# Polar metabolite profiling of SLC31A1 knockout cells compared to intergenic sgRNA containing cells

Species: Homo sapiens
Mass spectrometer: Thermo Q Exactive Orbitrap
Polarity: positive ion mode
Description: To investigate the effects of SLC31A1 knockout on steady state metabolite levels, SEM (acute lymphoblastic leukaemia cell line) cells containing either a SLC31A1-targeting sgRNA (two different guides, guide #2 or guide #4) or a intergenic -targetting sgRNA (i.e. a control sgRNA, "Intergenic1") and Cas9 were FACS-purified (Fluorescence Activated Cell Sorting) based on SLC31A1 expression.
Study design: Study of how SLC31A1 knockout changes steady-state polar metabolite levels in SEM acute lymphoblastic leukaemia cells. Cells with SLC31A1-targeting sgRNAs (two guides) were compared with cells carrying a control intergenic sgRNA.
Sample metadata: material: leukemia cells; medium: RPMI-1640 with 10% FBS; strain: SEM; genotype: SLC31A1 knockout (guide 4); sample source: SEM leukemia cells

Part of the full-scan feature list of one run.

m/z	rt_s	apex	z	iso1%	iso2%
222.097	393	6.4e7	1	9	1
123.055	393	8.6e6	-	-	-
90.055	393	5.6e6	1	3	-
119.082	394	6.7e6	-	-	-
84.044	394	5.7e6	-	-	-
83.060	395	2.8e6	1	7	-
138.076	397	6.2e6	-	-	-
141.066	398	1.7e8	1	7	-
159.076	398	1.5e8	1	7	1
123.055	398	1.4e7	1	7	-
102.055	403	1.3e8	-	-	-
119.082	403	6.6e6	1	5	-
276.107	405	7.4e6	1	13	2
119.082	406	6.6e6	-	-	-
83.060	406	2.6e6	-	-	-
129.066	413	1.6e7	1	5	-
161.092	413	5.9e6	-	-	-
219.097	413	2.7e6	1	11	-
157.061	413	2.4e6	-	-	-
227.103	416	5.9e6	1	11	-
213.087	416	5.7e6	-	-	-
130.050	417	3.1e6	-	-	-
280.139	417	2.7e6	1	15	-
198.076	418	8.4e6	1	9	-
186.076	418	8.3e6	1	10	-
261.108	418	3.6e6	-	-	-
286.092	418	3.5e6	1	15	-
180.066	418	3.2e6	1	11	-
228.087	418	2.8e6	1	10	-
204.087	419	1.4e7	1	9	-
201.087	419	1.2e7	1	8	-
226.071	419	8.6e6	1	12	-
230.066	419	7.1e6	1	11	-
243.097	419	2.9e6	-	-	-
154.050	420	8.4e7	1	8	1
260.076	420	2.6e7	1	11	1
126.055	420	1.7e7	1	7	2
149.071	420	1.5e7	-	-	-
136.039	420	7.3e6	1	7	-
127.050	420	5.7e6	1	7	-
174.076	420	3.8e6	1	10	-
125.035	420	3.6e6	-	-	-
220.082	420	2.8e6	1	12	9
168.066	420	2.5e6	-	-	-
143.045	421	2.7e6	-	-	-
139.050	422	9.7e7	1	6	1
157.061	422	9.7e7	1	7	1
121.040	422	8.8e6	1	4	-
231.097	422	8.2e6	1	9	-
156.066	422	6.4e6	1	16	109
185.056	422	3.1e6	1	10	10
190.107	422	2.6e6	-	-	-
232.081	422	2.4e6	1	12	-
183.076	425	8.7e6	1	8	-
191.103	425	7.0e6	-	-	-
202.119	425	4.6e6	1	8	-
158.045	425	3.8e6	-	-	-
190.071	426	2.5e6	1	8	-
214.071	427	6.1e6	1	10	-
168.029	427	2.4e6	1	10	-
170.092	428	1.3e7	1	8	-
124.087	428	2.8e6	-	-	-
196.060	429	2.7e6	1	12	-
118.086	431	2.3e7	1	6	-
77.091	431	9.3e6	-	-	-
72.081	431	3.5e6	-	-	-
124.100	432	2.2e7	-	-	-
246.097	432	7.7e6	1	12	-
215.103	432	5.6e6	1	10	-
132.066	433	1.0e7	1	6	-
140.034	433	9.3e6	1	6	-
150.076	433	5.4e6	1	6	-
194.066	433	3.2e6	-	-	-
222.097	434	1.1e8	1	9	1
221.113	434	1.0e7	1	9	-
217.082	434	2.4e6	1	11	-
244.079	436	7.1e6	1	8	-
278.123	436	2.7e6	1	13	-
213.087	437	1.5e7	-	-	-
171.076	437	4.8e6	1	8	-
189.087	439	2.0e7	1	8	1
155.045	439	3.3e6	-	-	-
229.082	442	6.6e6	1	10	-
88.076	442	2.5e6	-	-	-
116.071	443	5.8e8	1	6	-
70.065	443	1.4e7	1	6	-
122.084	444	8.4e7	-	-	-
75.076	444	5.6e6	-	-	-
121.081	444	3.2e6	-	-	-
116.067	446	4.1e6	-	-	-
166.050	447	1.1e7	1	9	-
184.060	448	2.3e8	1	9	1
173.056	448	3.1e7	1	7	1
179.082	448	1.5e7	1	9	-
138.055	448	6.1e6	1	7	-
156.065	448	5.2e6	1	9	-
247.092	452	3.8e7	1	10	1
169.061	452	4.6e6	-	-	-
145.099	452	2.4e6	-	-	-
185.092	454	6.0e7	1	8	-
